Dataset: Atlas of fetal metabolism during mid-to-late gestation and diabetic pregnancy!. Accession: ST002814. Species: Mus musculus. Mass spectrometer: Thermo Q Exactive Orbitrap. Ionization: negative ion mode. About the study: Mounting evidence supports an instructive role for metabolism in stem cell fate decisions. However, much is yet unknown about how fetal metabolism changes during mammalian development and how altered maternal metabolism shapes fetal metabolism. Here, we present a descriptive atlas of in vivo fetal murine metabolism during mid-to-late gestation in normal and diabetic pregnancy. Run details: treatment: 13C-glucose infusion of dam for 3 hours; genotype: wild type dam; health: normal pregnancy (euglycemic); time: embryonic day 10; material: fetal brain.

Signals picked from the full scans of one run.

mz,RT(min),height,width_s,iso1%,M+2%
182.937,0.60,9.0e4,17,-,-
182.899,0.77,7.6e4,17,-,-
166.029,0.88,3.2e4,30,-,-
94.991,0.88,1.3e4,24,-,-
166.111,1.05,1.8e4,24,-,-
166.065,1.05,1.8e4,20,-,-
182.938,1.17,8.5e4,27,-,-
411.088,1.17,1.1e4,48,-,-
169.086,1.17,1.0e4,31,-,-
169.122,1.17,9.2e3,20,-,-
184.987,1.23,3.5e4,41,-,-
343.062,1.23,1.8e4,68,-,-
184.937,1.23,1.6e4,30,-,-
182.928,1.34,3.4e4,17,-,-
838.557,1.44,2.1e5,29,-,-
808.510,1.44,2.0e5,23,-,-
772.526,1.44,1.9e5,23,-,-
789.522,1.44,1.8e5,32,-,-
77.477,1.44,1.7e5,12,-,-
758.495,1.44,1.6e5,26,-,-
774.540,1.44,1.6e5,23,-,-
782.496,1.44,1.5e5,14,-,-
485.999,1.49,2.3e5,20,-,-
840.536,1.49,2.2e5,26,-,-
564.342,1.49,1.9e5,23,-,-
892.567,1.49,1.8e5,20,-,-
890.555,1.49,1.8e5,32,-,-
546.940,1.49,1.6e5,17,-,-
750.540,1.49,1.6e5,40,-,-
714.505,1.49,1.5e5,32,-,-
428.207,1.49,1.3e5,12,-,-
716.522,1.49,1.3e5,37,-,-
121.572,1.49,1.1e5,12,-,-
136.821,1.49,9.8e4,11,-,-
77.589,1.49,9.6e4,17,-,-
283.289,1.53,2.5e5,26,-,-
375.311,1.53,2.4e5,28,-,-
417.321,1.53,2.3e5,26,-,-
77.478,1.53,1.6e5,11,-,-
183.010,1.53,1.5e5,14,-,-
182.990,1.53,1.2e5,47,-,-
418.316,1.58,2.1e5,26,-,-
339.325,1.58,2.1e5,26,-,-
486.570,1.58,2.1e5,20,-,-
301.238,1.58,2.0e5,14,-,-
485.359,1.58,1.9e5,23,-,-
323.168,1.58,1.9e5,23,-,-
421.225,1.58,1.8e5,26,-,-
225.185,1.58,1.7e5,17,-,-
346.176,1.58,1.7e5,11,-,-
547.617,1.58,1.7e5,17,-,-
309.152,1.58,1.6e5,23,-,-
278.298,1.58,1.4e5,20,-,-
381.230,1.58,1.3e5,31,-,-
267.195,1.58,1.2e5,14,-,-
309.279,1.58,9.9e4,31,-,-
71.067,1.58,9.8e4,20,-,-
353.199,1.62,2.3e5,26,-,-
233.154,1.62,2.2e5,17,-,-
337.205,1.62,2.2e5,20,-,-
315.217,1.62,2.2e5,17,-,-
740.520,1.62,2.1e5,40,-,-
301.201,1.62,2.1e5,23,-,-
223.027,1.62,2.0e5,20,-,-
249.077,1.62,1.9e5,14,-,-
239.200,1.62,1.8e5,20,-,-
742.536,1.62,1.8e5,34,-,-
485.212,1.62,1.7e5,29,-,-
270.207,1.62,1.6e5,17,-,-
896.598,1.62,1.4e5,34,-,-
307.274,1.62,1.3e5,23,-,-
241.055,1.62,1.2e5,17,-,-
182.936,1.62,1.2e5,37,-,-
463.165,1.62,1.1e5,14,-,-
841.540,1.62,1.1e5,17,-,-
145.049,1.67,2.5e5,23,-,-
227.219,1.67,2.3e5,17,-,-
329.232,1.67,1.9e5,17,-,-
256.101,1.67,1.8e5,17,-,-
322.238,1.67,1.8e5,20,-,-
299.148,1.67,1.7e5,17,-,-
183.029,1.67,1.3e5,44,-,-
277.165,1.67,1.3e5,17,-,-
255.087,1.67,1.2e5,14,-,-
287.222,1.72,2.1e5,12,-,-
306.206,1.72,1.9e5,17,-,-
91.242,1.72,1.9e5,28,-,-
500.276,1.72,1.6e5,20,-,-
149.023,1.72,8.0e4,29,-,-
580.324,1.77,2.5e5,20,-,-
227.128,1.77,2.1e5,20,-,-
143.125,1.77,1.9e5,11,-,-
395.273,1.77,1.9e5,34,-,-
421.154,1.77,1.6e5,20,-,-
166.039,1.77,1.6e5,14,-,-
210.149,1.77,1.4e5,17,-,-
720.895,1.77,1.4e5,17,-,-
324.217,1.77,1.4e5,17,-,-
269.174,1.77,1.3e5,20,-,-
524.297,1.77,1.2e5,17,-,-
348.230,1.77,1.1e5,23,-,-
155.070,1.82,1.9e5,20,-,-
452.277,1.82,1.7e5,20,-,-
582.339,1.82,1.2e5,23,-,-
229.144,1.82,1.0e5,20,-,-
776.557,1.82,7.7e4,17,-,-
465.143,1.86,2.1e5,17,-,-
99.044,1.86,1.9e5,20,-,-
433.150,1.86,1.6e5,23,-,-
267.114,1.86,1.6e5,20,-,-
201.148,1.86,1.6e5,20,-,-
299.222,1.86,1.2e5,17,-,-
238.108,1.86,7.9e4,118,-,-
232.068,1.91,2.4e5,14,-,-
285.206,1.91,2.3e5,23,-,-
253.071,1.91,2.0e5,17,-,-
213.112,1.91,1.8e5,20,-,-
257.138,1.91,1.2e5,17,-,-
299.269,1.91,1.1e5,11,-,-
115.002,1.91,9.3e4,55,-,-
763.508,1.91,8.5e4,15,-,-
156.102,1.91,7.5e4,20,-,-
201.112,1.96,2.4e5,14,-,-
300.181,1.96,2.3e5,9,-,-
127.075,1.96,2.1e5,12,-,-
145.085,1.96,2.1e5,9,-,-
238.127,1.96,1.5e5,20,-,-
211.096,1.96,8.7e4,27,-,-
241.107,1.96,7.5e4,20,-,-
285.133,1.96,6.6e4,21,-,-
185.027,1.96,6.4e4,21,-,-
183.101,2.01,2.4e5,15,-,-
185.081,2.01,2.4e5,12,-,-
187.096,2.01,2.3e5,20,-,-
189.112,2.01,2.2e5,15,-,-
218.048,2.01,1.9e5,9,-,-
169.086,2.01,1.9e5,26,-,-
113.059,2.01,1.8e5,23,-,-
154.086,2.01,1.8e5,29,-,-
173.081,2.01,1.8e5,18,-,-
235.121,2.01,1.7e5,12,-,-
217.107,2.01,1.4e5,15,-,-
175.096,2.01,1.4e5,12,-,-
149.059,2.01,1.2e5,9,-,-
215.091,2.01,1.1e5,15,-,-
178.050,2.01,9.9e4,9,-,-
197.081,2.01,9.7e4,17,-,-
245.139,2.01,9.3e4,18,-,-
289.128,2.01,8.9e4,12,-,-
182.954,2.01,8.6e4,15,-,-
205.107,2.01,8.4e4,9,-,-
215.128,2.01,8.1e4,21,-,-
227.092,2.01,8.0e4,12,-,-
201.076,2.01,7.7e4,62,-,-
357.061,2.06,1.8e5,15,-,-
157.049,2.06,8.6e4,66,-,-
165.054,2.11,1.3e5,36,-,-
116.927,2.11,1.0e5,50,-,-
180.032,2.11,5.5e4,15,-,-
215.055,2.11,4.6e4,19,-,-
188.092,2.16,1.8e5,47,-,-
172.990,2.16,1.5e5,16,-,-
151.039,2.16,1.3e5,42,-,-
137.023,2.16,9.6e4,22,-,-
171.011,2.16,9.1e4,19,-,-
150.055,2.16,7.6e4,31,-,-
191.102,2.16,3.9e4,44,-,-
665.300,2.21,1.7e5,19,-,-
103.075,2.21,1.5e5,25,-,-
214.987,2.21,1.3e5,19,-,-
242.006,2.21,1.3e5,19,-,-
206.021,2.21,8.8e4,25,-,-
158.081,2.27,5.9e4,56,-,-
187.115,2.27,3.1e4,60,-,-
134.046,2.31,2.4e5,40,16,-
189.029,2.31,5.5e4,44,-,-
171.113,2.31,4.0e4,37,-,-
206.138,2.31,3.8e4,37,-,-
208.060,2.31,3.1e4,16,-,-
192.060,2.37,6.9e4,41,-,-
139.006,2.37,5.8e4,60,-,-
149.026,2.37,5.6e4,31,-,-
182.929,2.37,3.9e4,60,-,-
99.007,2.37,3.1e4,15,-,-
121.035,2.42,1.9e5,41,-,-
116.958,2.42,6.2e4,274,-,-
118.039,2.42,6.2e4,22,-,-
191.056,2.42,5.5e4,44,-,-
188.034,2.42,3.1e4,40,-,-
180.029,2.42,2.3e4,22,-,-
201.123,2.42,2.1e4,37,-,-
93.033,2.47,1.0e5,41,-,-
182.897,2.47,9.7e4,57,-,-
296.081,2.47,5.2e4,37,-,-
166.013,2.47,4.5e4,34,-,-
184.933,2.47,3.4e4,40,-,-
166.030,2.47,3.0e4,50,-,-
116.042,2.47,2.8e4,47,-,-
91.243,2.47,2.6e4,19,-,-
217.071,2.47,2.6e4,53,-,-
